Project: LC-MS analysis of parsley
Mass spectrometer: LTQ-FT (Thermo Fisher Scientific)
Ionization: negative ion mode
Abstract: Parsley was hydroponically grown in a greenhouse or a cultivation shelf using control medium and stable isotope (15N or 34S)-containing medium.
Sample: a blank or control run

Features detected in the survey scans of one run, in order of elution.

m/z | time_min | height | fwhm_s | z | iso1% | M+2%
552.539 | 38.03 | 1.1e3 | 15 | - | - | -
442.035 | 38.03 | 9.7e2 | 20 | - | - | -
480.462 | 38.25 | 1.3e3 | 33 | - | - | -
442.024 | 38.29 | 9.1e2 | 10 | - | - | -
650.015 | 38.37 | 1.3e3 | 15 | - | - | -
480.444 | 38.37 | 8.0e2 | 17 | - | - | -
581.632 | 38.46 | 1.6e3 | 12 | - | - | -
650.059 | 38.46 | 1.4e3 | 12 | - | - | -
526.239 | 38.46 | 1.3e3 | 17 | - | - | -
480.479 | 38.46 | 9.4e2 | 17 | - | - | -
649.998 | 38.49 | 1.1e3 | 15 | - | - | -
581.586 | 38.49 | 1.0e3 | 12 | - | - | -
613.887 | 38.49 | 8.2e2 | 44 | - | - | -
581.618 | 38.58 | 1.9e3 | 10 | - | - | -
526.227 | 38.58 | 1.6e3 | 18 | - | - | -
650.042 | 38.58 | 1.6e3 | 10 | - | - | -
613.928 | 38.58 | 1.3e3 | 18 | - | - | -
736.712 | 38.58 | 1.2e3 | 15 | - | - | -
480.469 | 38.58 | 1.2e3 | 18 | - | - | -
552.537 | 38.58 | 1.0e3 | 15 | - | - | -
581.596 | 38.67 | 1.8e3 | 49 | - | - | -
526.208 | 38.67 | 1.6e3 | 22 | - | - | -
480.451 | 38.67 | 1.2e3 | 32 | - | - | -
613.901 | 38.67 | 1.2e3 | 26 | - | - | -
690.636 | 38.67 | 1.1e3 | 19 | - | - | -
552.516 | 38.67 | 9.6e2 | 46 | - | - | -
526.199 | 38.71 | 1.7e3 | 21 | - | - | -
650.010 | 38.71 | 1.6e3 | 19 | - | - | -
650.019 | 38.76 | 1.6e3 | 32 | - | - | -
480.457 | 38.76 | 1.1e3 | 26 | - | - | -
736.687 | 38.76 | 1.1e3 | 19 | - | - | -
613.912 | 38.85 | 1.2e3 | 21 | - | - | -
736.697 | 38.85 | 1.1e3 | 24 | - | - | -
1105.019 | 38.85 | 8.9e2 | 44 | - | - | -
581.604 | 38.89 | 1.8e3 | 34 | - | - | -
649.977 | 38.94 | 9.4e2 | 21 | - | - | -
581.561 | 38.94 | 9.2e2 | 24 | - | - | -
526.186 | 38.94 | 8.2e2 | 16 | - | - | -
1381.262 | 38.98 | 9.9e2 | 44 | - | - | -
690.648 | 39.03 | 1.0e3 | 42 | - | - | -
650.047 | 39.06 | 1.3e3 | 18 | - | - | -
526.233 | 39.06 | 1.2e3 | 10 | - | - | -
480.475 | 39.06 | 8.5e2 | 10 | - | - | -
581.614 | 39.11 | 2.0e3 | 10 | - | - | -
526.225 | 39.11 | 1.8e3 | 13 | - | - | -
650.037 | 39.11 | 1.7e3 | 13 | - | - | -
480.465 | 39.11 | 1.4e3 | 10 | - | - | -
613.925 | 39.11 | 1.3e3 | 13 | - | - | -
552.533 | 39.11 | 1.1e3 | 23 | - | - | -
736.711 | 39.11 | 1.1e3 | 13 | - | - | -
690.661 | 39.11 | 1.1e3 | 20 | - | - | -
442.029 | 39.11 | 9.6e2 | 20 | - | - | -
1105.052 | 39.11 | 8.2e2 | 10 | - | - | -
613.899 | 39.19 | 1.0e3 | 28 | - | - | -
526.212 | 39.24 | 1.3e3 | 15 | - | - | -
480.451 | 39.27 | 1.2e3 | 7 | - | - | -
526.222 | 39.32 | 1.4e3 | 23 | - | - | -
526.201 | 39.36 | 1.6e3 | 17 | - | - | -
581.622 | 39.44 | 1.9e3 | 10 | - | - | -
526.232 | 39.44 | 1.8e3 | 15 | - | - | -
650.047 | 39.44 | 1.6e3 | 10 | - | - | -
480.473 | 39.44 | 1.3e3 | 26 | - | - | -
613.934 | 39.44 | 1.3e3 | 10 | - | - | -
736.715 | 39.44 | 1.1e3 | 15 | - | - | -
690.672 | 39.44 | 1.1e3 | 18 | - | - | -
552.541 | 39.44 | 1.0e3 | 59 | - | - | -
1381.313 | 39.44 | 9.3e2 | 20 | - | - | -
581.596 | 39.57 | 1.7e3 | 8 | - | - | -
736.686 | 39.57 | 1.1e3 | 18 | - | - | -
581.581 | 39.57 | 8.0e2 | 8 | - | - | -
526.207 | 39.62 | 1.4e3 | 24 | - | - | -
650.020 | 39.62 | 1.2e3 | 24 | - | - | -
480.478 | 39.66 | 1.1e3 | 26 | - | - | -
581.614 | 39.74 | 2.0e3 | 16 | - | - | -
650.037 | 39.74 | 1.6e3 | 23 | - | - | -
613.925 | 39.74 | 1.3e3 | 23 | - | - | -
690.662 | 39.79 | 1.1e3 | 21 | - | - | -
736.703 | 39.79 | 1.1e3 | 18 | - | - | -
442.029 | 39.79 | 8.8e2 | 13 | - | - | -
1105.045 | 39.79 | 8.6e2 | 47 | - | - | -
526.245 | 39.88 | 1.2e3 | 16 | - | - | -
581.638 | 39.88 | 1.2e3 | 11 | - | - | -
480.484 | 39.88 | 8.5e2 | 11 | - | - | -
581.630 | 39.92 | 1.3e3 | 29 | - | - | -
650.057 | 39.92 | 1.3e3 | 18 | - | - | -
526.231 | 39.97 | 1.7e3 | 44 | - | - | -
613.914 | 40.01 | 1.3e3 | 79 | - | - | -
1381.292 | 40.10 | 9.5e2 | 47 | - | - | -
581.620 | 40.27 | 1.7e3 | 34 | - | - | -
526.224 | 40.27 | 1.5e3 | 24 | - | - | -
480.466 | 40.27 | 1.1e3 | 24 | - | - | -
736.714 | 40.27 | 1.1e3 | 29 | - | - | -
552.532 | 40.27 | 9.1e2 | 26 | - | - | -
650.014 | 40.36 | 1.4e3 | 10 | - | - | -
613.902 | 40.36 | 1.0e3 | 32 | - | - | -
736.656 | 40.45 | 1.1e3 | 8 | - | - | -
526.210 | 40.53 | 1.7e3 | 21 | - | - | -
1381.250 | 40.53 | 9.4e2 | 18 | - | - | -
581.582 | 40.58 | 1.1e3 | 39 | - | - | -
526.195 | 40.58 | 1.0e3 | 39 | - | - | -
650.038 | 40.70 | 1.4e3 | 16 | - | - | -
526.223 | 40.70 | 1.2e3 | 13 | - | - | -
613.925 | 40.70 | 1.0e3 | 13 | - | - | -
581.616 | 40.74 | 1.4e3 | 21 | - | - | -
581.626 | 40.79 | 1.4e3 | 13 | - | - | -
526.231 | 40.79 | 1.4e3 | 24 | - | - | -
650.051 | 40.79 | 1.3e3 | 16 | - | - | -
480.474 | 40.79 | 1.0e3 | 13 | - | - | -
613.938 | 40.79 | 1.0e3 | 11 | - | - | -
1381.265 | 40.93 | 9.2e2 | 90 | - | - | -
1105.023 | 40.93 | 8.1e2 | 34 | - | - | -
581.600 | 40.97 | 2.0e3 | 52 | - | - | -
650.014 | 40.97 | 1.7e3 | 34 | - | - | -
736.687 | 40.97 | 1.2e3 | 50 | - | - | -
690.646 | 40.97 | 1.1e3 | 55 | - | - | -
442.018 | 40.97 | 8.9e2 | 24 | - | - | -
409.272 | 40.97 | 8.6e2 | 32 | - | - | -
552.521 | 41.01 | 1.1e3 | 57 | - | - | -
581.591 | 41.06 | 1.6e3 | 60 | - | - | -
526.203 | 41.06 | 1.6e3 | 49 | - | - | -
552.511 | 41.06 | 1.0e3 | 29 | - | - | -
526.191 | 41.14 | 1.4e3 | 10 | - | - | -
581.577 | 41.14 | 1.4e3 | 15 | - | - | -
649.997 | 41.14 | 1.2e3 | 10 | - | - | -
480.437 | 41.14 | 1.1e3 | 15 | - | - | -
690.620 | 41.14 | 8.1e2 | 7 | - | - | -
552.503 | 41.14 | 8.0e2 | 10 | - | - | -
581.619 | 41.27 | 1.3e3 | 10 | - | - | -
526.226 | 41.27 | 1.2e3 | 46 | - | - | -
650.045 | 41.27 | 1.2e3 | 10 | - | - | -
736.712 | 41.27 | 9.6e2 | 36 | - | - | -
480.473 | 41.27 | 9.3e2 | 22 | - | - | -
613.935 | 41.27 | 8.5e2 | 18 | - | - | -
690.665 | 41.31 | 8.7e2 | 23 | - | - | -
552.526 | 41.35 | 9.9e2 | 85 | - | - | -
480.467 | 41.48 | 1.0e3 | 30 | - | - | -
613.929 | 41.48 | 8.3e2 | 13 | - | - | -
690.635 | 41.52 | 1.1e3 | 23 | - | - | -
736.676 | 41.52 | 1.1e3 | 41 | - | - | -
552.512 | 41.52 | 9.0e2 | 10 | - | - | -
736.701 | 41.56 | 9.8e2 | 36 | - | - | -
650.012 | 41.61 | 1.6e3 | 26 | - | - | -
1381.232 | 41.61 | 9.0e2 | 36 | - | - | -
1104.998 | 41.61 | 8.8e2 | 43 | - | - | -
650.031 | 41.65 | 1.6e3 | 25 | - | - | -
736.692 | 41.65 | 1.1e3 | 53 | - | - | -
1365.976 | 41.65 | 9.1e2 | 1074 | - | - | -
581.605 | 41.82 | 1.7e3 | 23 | - | - | -
526.217 | 41.82 | 1.6e3 | 26 | - | - | -
650.022 | 41.82 | 1.5e3 | 36 | - | - | -
480.460 | 41.82 | 1.3e3 | 44 | - | - | -
613.911 | 41.82 | 1.2e3 | 31 | - | - | -
442.021 | 41.82 | 9.4e2 | 59 | - | - | -
581.587 | 41.90 | 1.9e3 | 39 | - | - | -
526.197 | 41.90 | 1.7e3 | 23 | - | - | -
650.005 | 41.90 | 1.6e3 | 26 | - | - | -
613.895 | 41.90 | 1.3e3 | 20 | - | - | -
480.443 | 41.90 | 1.2e3 | 23 | - | - | -
736.670 | 41.90 | 1.1e3 | 23 | - | - | -
690.629 | 41.90 | 1.0e3 | 23 | - | - | -
552.506 | 41.90 | 9.6e2 | 18 | - | - | -
442.008 | 41.90 | 8.4e2 | 18 | - | - | -
850.007 | 41.90 | 8.2e2 | 18 | - | - | -
526.210 | 42.12 | 1.3e3 | 38 | - | - | -
650.029 | 42.16 | 1.6e3 | 13 | - | - | -
480.454 | 42.16 | 9.8e2 | 33 | - | - | -
526.184 | 42.25 | 1.3e3 | 10 | - | - | -
649.994 | 42.25 | 1.3e3 | 15 | - | - | -
690.616 | 42.25 | 8.1e2 | 28 | - | - | -
480.433 | 42.25 | 8.1e2 | 46 | - | - | -
581.581 | 42.29 | 1.7e3 | 13 | - | - | -
526.194 | 42.29 | 1.6e3 | 13 | - | - | -
480.438 | 42.29 | 1.2e3 | 13 | - | - | -
613.891 | 42.29 | 1.1e3 | 10 | - | - | -
552.504 | 42.29 | 9.1e2 | 10 | - | - | -
581.606 | 42.50 | 1.5e3 | 18 | - | - | -
552.525 | 42.50 | 8.5e2 | 18 | - | - | -
480.451 | 42.63 | 1.2e3 | 20 | - | - | -
526.199 | 42.67 | 2.0e3 | 57 | - | - | -
736.687 | 42.71 | 1.1e3 | 37 | - | - | -
650.001 | 42.76 | 9.0e2 | 20 | - | - | -
850.009 | 42.80 | 8.4e2 | 60 | - | - | -
581.591 | 42.85 | 2.0e3 | 64 | - | - | -
650.013 | 42.85 | 1.7e3 | 58 | - | - | -
480.447 | 42.85 | 1.4e3 | 48 | - | - | -
613.902 | 42.85 | 1.4e3 | 64 | - | - | -
552.512 | 42.85 | 1.2e3 | 32 | - | - | -
442.012 | 42.85 | 9.4e2 | 55 | - | - | -
409.270 | 42.85 | 8.7e2 | 63 | - | - | -
356.463 | 42.85 | 8.0e2 | 63 | - | - | -
186.113 | 42.90 | 1.4e3 | 10 | - | - | -
526.205 | 42.97 | 1.8e3 | 50 | - | - | -
736.678 | 42.97 | 1.3e3 | 58 | - | - | -
690.637 | 43.02 | 1.1e3 | 38 | - | - | -
1105.003 | 43.02 | 8.8e2 | 57 | - | - | -
186.113 | 43.12 | 3.0e3 | 23 | 1 | 8 | -
186.114 | 43.12 | 2.4e3 | 22 | 1 | 10 | -
1381.241 | 43.12 | 9.7e2 | 62 | - | - | -
581.580 | 43.16 | 1.9e3 | 12 | - | - | -
649.999 | 43.16 | 1.7e3 | 10 | - | - | -
480.437 | 43.16 | 1.4e3 | 10 | - | - | -
613.887 | 43.16 | 1.3e3 | 17 | - | - | -
736.659 | 43.16 | 1.3e3 | 10 | - | - | -
442.004 | 43.16 | 1.1e3 | 19 | - | - | -
552.501 | 43.16 | 1.0e3 | 17 | - | - | -
409.263 | 43.16 | 8.6e2 | 14 | - | - | -
526.218 | 43.39 | 1.5e3 | 12 | - | - | -
581.618 | 43.39 | 1.3e3 | 14 | - | - | -
526.226 | 43.39 | 1.1e3 | 17 | - | - | -
736.703 | 43.39 | 1.0e3 | 12 | - | - | -
690.660 | 43.39 | 9.7e2 | 14 | - | - | -
552.525 | 43.39 | 8.8e2 | 43 | - | - | -
650.011 | 43.48 | 1.5e3 | 16 | - | - | -
736.689 | 43.61 | 1.0e3 | 54 | - | - | -
581.604 | 43.66 | 1.6e3 | 21 | - | - | -
650.029 | 43.66 | 1.4e3 | 28 | - | - | -
1381.253 | 43.70 | 8.8e2 | 32 | - | - | -
581.596 | 43.75 | 1.9e3 | 29 | - | - | -
526.207 | 43.75 | 1.6e3 | 48 | - | - | -
650.019 | 43.75 | 1.6e3 | 34 | - | - | -
613.902 | 43.75 | 1.3e3 | 80 | - | - | -
480.451 | 43.75 | 1.2e3 | 51 | - | - | -
690.647 | 43.75 | 1.1e3 | 64 | - | - | -
552.517 | 43.75 | 9.9e2 | 93 | - | - | -
1105.017 | 43.75 | 8.8e2 | 53 | - | - | -
442.014 | 43.75 | 8.1e2 | 76 | - | - | -
613.912 | 43.84 | 1.1e3 | 18 | - | - | -
581.585 | 43.87 | 1.6e3 | 10 | - | - | -
526.193 | 43.87 | 1.6e3 | 21 | - | - | -
613.891 | 43.87 | 1.2e3 | 15 | - | - | -
526.216 | 44.01 | 1.7e3 | 24 | - | - | -
613.917 | 44.01 | 1.2e3 | 36 | - | - | -
736.655 | 44.05 | 9.5e2 | 10 | - | - | -
581.569 | 44.10 | 1.4e3 | 13 | - | - | -
649.986 | 44.10 | 1.2e3 | 10 | - | - | -
526.183 | 44.10 | 1.2e3 | 13 | - | - | -
613.877 | 44.10 | 9.2e2 | 13 | - | - | -
480.428 | 44.10 | 8.7e2 | 18 | - | - | -
690.614 | 44.10 | 8.2e2 | 29 | - | - | -
650.008 | 44.31 | 1.6e3 | 23 | - | - | -
480.442 | 44.31 | 1.0e3 | 29 | - | - | -
1381.211 | 44.31 | 8.8e2 | 13 | - | - | -
581.575 | 44.35 | 1.1e3 | 14 | - | - | -
649.994 | 44.35 | 1.1e3 | 14 | - | - | -
480.435 | 44.35 | 8.4e2 | 34 | - | - | -
526.182 | 44.44 | 9.7e2 | 19 | - | - | -
650.014 | 44.49 | 1.7e3 | 16 | - | - | -
613.903 | 44.49 | 1.3e3 | 29 | - | - | -
736.675 | 44.49 | 1.1e3 | 31 | - | - | -
552.514 | 44.49 | 1.0e3 | 26 | - | - | -
526.206 | 44.52 | 1.7e3 | 21 | - | - | -
690.642 | 44.52 | 1.1e3 | 79 | - | - | -
650.028 | 44.57 | 1.5e3 | 16 | - | - | -
480.460 | 44.57 | 1.2e3 | 16 | 1 | 23 | -
442.022 | 44.57 | 8.0e2 | 51 | - | - | -
581.582 | 44.70 | 1.9e3 | 19 | - | - | -
480.440 | 44.70 | 1.4e3 | 21 | - | - | -
613.891 | 44.70 | 1.2e3 | 26 | - | - | -
690.626 | 44.70 | 1.1e3 | 26 | - | - | -
552.503 | 44.70 | 9.5e2 | 19 | - | - | -
649.998 | 44.74 | 1.6e3 | 21 | - | - | -
1381.216 | 44.74 | 9.6e2 | 27 | - | - | -
442.001 | 44.74 | 8.1e2 | 16 | - | - | -
1381.244 | 44.79 | 9.7e2 | 79 | - | - | -
442.006 | 44.84 | 8.1e2 | 26 | - | - | -
526.196 | 44.88 | 1.8e3 | 21 | - | - | -
650.004 | 44.88 | 1.6e3 | 24 | - | - | -
442.014 | 44.97 | 9.0e2 | 58 | - | - | -
480.450 | 45.01 | 1.4e3 | 53 | - | - | -
581.609 | 45.05 | 1.7e3 | 48 | - | - | -
743.486 | 45.05 | 9.5e2 | 236 | - | - | -
552.530 | 45.05 | 9.4e2 | 19 | - | - | -
581.602 | 45.10 | 1.6e3 | 24 | - | - | -
736.682 | 45.14 | 1.1e3 | 26 | - | - | -
526.219 | 45.23 | 1.5e3 | 18 | - | - | -
650.032 | 45.23 | 1.5e3 | 29 | - | - | -
613.919 | 45.23 | 1.1e3 | 24 | - | - | -
690.657 | 45.23 | 1.0e3 | 22 | - | - | -
736.701 | 45.23 | 9.7e2 | 22 | - | - | -
581.581 | 45.32 | 1.9e3 | 23 | - | - | -
650.002 | 45.32 | 1.6e3 | 16 | - | - | -
480.438 | 45.32 | 1.3e3 | 19 | - | - | -
613.889 | 45.32 | 1.2e3 | 21 | - | - | -
690.620 | 45.32 | 1.0e3 | 10 | - | - | -
552.503 | 45.32 | 1.0e3 | 23 | - | - | -
1381.209 | 45.32 | 8.3e2 | 13 | - | - | -
581.593 | 45.41 | 2.0e3 | 47 | - | - | -
1105.004 | 45.41 | 8.9e2 | 94 | - | - | -
581.615 | 45.44 | 1.3e3 | 26 | - | - | -
480.467 | 45.44 | 9.1e2 | 24 | - | - | -
850.016 | 45.48 | 8.6e2 | 72 | - | - | -
581.599 | 45.58 | 1.8e3 | 14 | - | - | -
526.210 | 45.58 | 1.7e3 | 27 | - | - | -
613.908 | 45.58 | 1.4e3 | 28 | - | - | -
480.455 | 45.58 | 1.2e3 | 46 | - | - | -
736.688 | 45.58 | 1.1e3 | 11 | - | - | -
480.461 | 45.67 | 1.2e3 | 22 | - | - | -
613.922 | 45.67 | 1.1e3 | 25 | - | - | -
581.579 | 45.77 | 1.7e3 | 27 | - | - | -
526.192 | 45.77 | 1.6e3 | 27 | - | - | -
649.998 | 45.77 | 1.6e3 | 24 | - | - | -
613.888 | 45.77 | 1.1e3 | 27 | - | - | -
690.621 | 45.77 | 9.9e2 | 32 | - | - | -
442.004 | 45.77 | 8.5e2 | 24 | - | - | -
736.666 | 45.82 | 1.1e3 | 12 | - | - | -
480.441 | 45.87 | 1.2e3 | 39 | - | - | -
552.509 | 45.87 | 9.6e2 | 50 | - | - | -
1381.215 | 45.91 | 9.0e2 | 24 | - | - | -
526.183 | 45.96 | 1.3e3 | 30 | - | - | -
649.989 | 45.96 | 1.2e3 | 15 | - | - | -
581.569 | 45.96 | 1.2e3 | 28 | - | - | -
480.430 | 45.96 | 1.0e3 | 28 | - | - | -
581.589 | 46.07 | 1.8e3 | 53 | - | - | -
581.618 | 46.17 | 8.4e2 | 15 | - | - | -
690.636 | 46.22 | 9.7e2 | 42 | - | - | -
211.098 | 46.27 | 2.0e3 | 36 | 1 | 17 | -
613.904 | 46.27 | 1.1e3 | 19 | - | - | -
239.092 | 46.27 | 8.9e2 | 27 | - | - | -
1105.009 | 46.27 | 8.0e2 | 29 | - | - | -
581.594 | 46.32 | 1.5e3 | 19 | - | - | -
650.014 | 46.32 | 1.4e3 | 39 | - | - | -
239.092 | 46.32 | 1.1e3 | 36 | - | - | -
526.187 | 46.36 | 1.7e3 | 25 | - | - | -
211.097 | 46.36 | 1.7e3 | 38 | 1 | 20 | -
613.883 | 46.36 | 1.2e3 | 19 | - | - | -
736.657 | 46.36 | 1.2e3 | 23 | - | - | -
480.433 | 46.36 | 1.1e3 | 20 | - | - | -
690.618 | 46.36 | 9.9e2 | 26 | - | - | -
441.998 | 46.36 | 8.3e2 | 31 | - | - | -
1381.195 | 46.36 | 8.3e2 | 22 | - | - | -
526.209 | 46.40 | 1.4e3 | 29 | - | - | -
480.452 | 46.40 | 1.1e3 | 19 | - | - | -
239.093 | 46.40 | 9.4e2 | 28 | - | - | -
650.006 | 46.45 | 1.5e3 | 14 | - | - | -
736.672 | 46.45 | 1.1e3 | 17 | - | - | -
581.609 | 46.55 | 2.0e3 | 15 | - | - | -
526.217 | 46.60 | 1.7e3 | 14 | - | - | -
650.029 | 46.60 | 1.7e3 | 12 | - | - | -
480.460 | 46.60 | 1.3e3 | 15 | - | - | -
613.918 | 46.60 | 1.3e3 | 15 | - | - | -
736.699 | 46.60 | 1.2e3 | 14 | - | - | -
690.656 | 46.60 | 1.1e3 | 12 | - | - | -
552.527 | 46.60 | 9.6e2 | 12 | - | - | -
442.024 | 46.60 | 9.5e2 | 12 | - | - | -
526.195 | 46.79 | 1.4e3 | 28 | - | - | -
581.616 | 46.83 | 1.6e3 | 27 | - | - | -
526.225 | 46.83 | 1.4e3 | 30 | - | - | -
480.466 | 46.83 | 1.1e3 | 14 | - | - | -
613.929 | 46.83 | 1.0e3 | 27 | - | - | -
480.452 | 46.88 | 1.1e3 | 16 | - | - | -
581.597 | 46.92 | 1.7e3 | 11 | - | - | -
526.208 | 46.92 | 1.5e3 | 11 | - | - | -
613.904 | 46.92 | 1.2e3 | 22 | - | - | -
552.516 | 46.92 | 8.9e2 | 24 | - | - | -
650.028 | 46.96 | 1.5e3 | 25 | - | - | -
526.216 | 47.01 | 1.5e3 | 16 | - | - | -
480.458 | 47.01 | 1.1e3 | 19 | - | - | -
613.917 | 47.01 | 1.1e3 | 16 | - | - | -
650.057 | 47.05 | 1.4e3 | 36 | - | - | -
613.940 | 47.05 | 1.1e3 | 16 | - | - | -
526.205 | 47.14 | 1.5e3 | 20 | - | - | -
613.900 | 47.14 | 1.2e3 | 15 | - | - | -
526.228 | 47.25 | 1.5e3 | 12 | - | - | -
650.046 | 47.29 | 1.6e3 | 23 | - | - | -
581.626 | 47.34 | 1.9e3 | 41 | - | - | -
526.235 | 47.34 | 1.7e3 | 25 | - | - | -
613.936 | 47.34 | 1.3e3 | 16 | - | - | -
480.455 | 47.39 | 1.2e3 | 19 | - | - | -
581.599 | 47.43 | 1.8e3 | 19 | - | - | -
650.023 | 47.43 | 1.5e3 | 19 | - | - | -
613.912 | 47.43 | 1.2e3 | 19 | - | - | -
736.688 | 47.43 | 1.0e3 | 11 | - | - | -
690.646 | 47.43 | 1.0e3 | 22 | - | - | -
552.518 | 47.43 | 9.9e2 | 31 | - | - | -
581.579 | 47.52 | 1.7e3 | 8 | - | - | -
649.999 | 47.52 | 1.5e3 | 10 | - | - | -
480.438 | 47.52 | 1.1e3 | 13 | - | - | -
581.617 | 47.61 | 1.8e3 | 12 | - | - | -
526.226 | 47.61 | 1.7e3 | 15 | - | - | -
650.040 | 47.61 | 1.6e3 | 7 | - | - | -
480.468 | 47.61 | 1.2e3 | 20 | - | - | -
690.671 | 47.61 | 1.1e3 | 38 | - | - | -
442.031 | 47.61 | 8.2e2 | 43 | - | - | -
736.686 | 47.64 | 9.3e2 | 12 | - | - | -
526.218 | 47.72 | 1.8e3 | 20 | - | - | -
650.024 | 47.72 | 1.7e3 | 20 | - | - | -
613.914 | 47.72 | 1.3e3 | 18 | - | - | -
480.460 | 47.72 | 1.2e3 | 31 | - | - | -
736.694 | 47.72 | 1.2e3 | 26 | - | - | -
442.021 | 47.72 | 9.5e2 | 20 | - | - | -
581.604 | 47.77 | 2.0e3 | 18 | - | - | -
552.525 | 47.77 | 9.9e2 | 15 | - | - | -
581.586 | 47.81 | 1.9e3 | 23 | - | - | -
526.197 | 47.81 | 1.8e3 | 26 | - | - | -
650.004 | 47.81 | 1.6e3 | 26 | - | - | -
613.893 | 47.81 | 1.4e3 | 26 | - | - | -
690.629 | 47.81 | 1.1e3 | 23 | - | - | -
552.507 | 47.81 | 1.0e3 | 23 | - | - | -
690.645 | 47.86 | 1.1e3 | 51 | - | - | -
526.210 | 47.90 | 1.9e3 | 29 | - | - | -
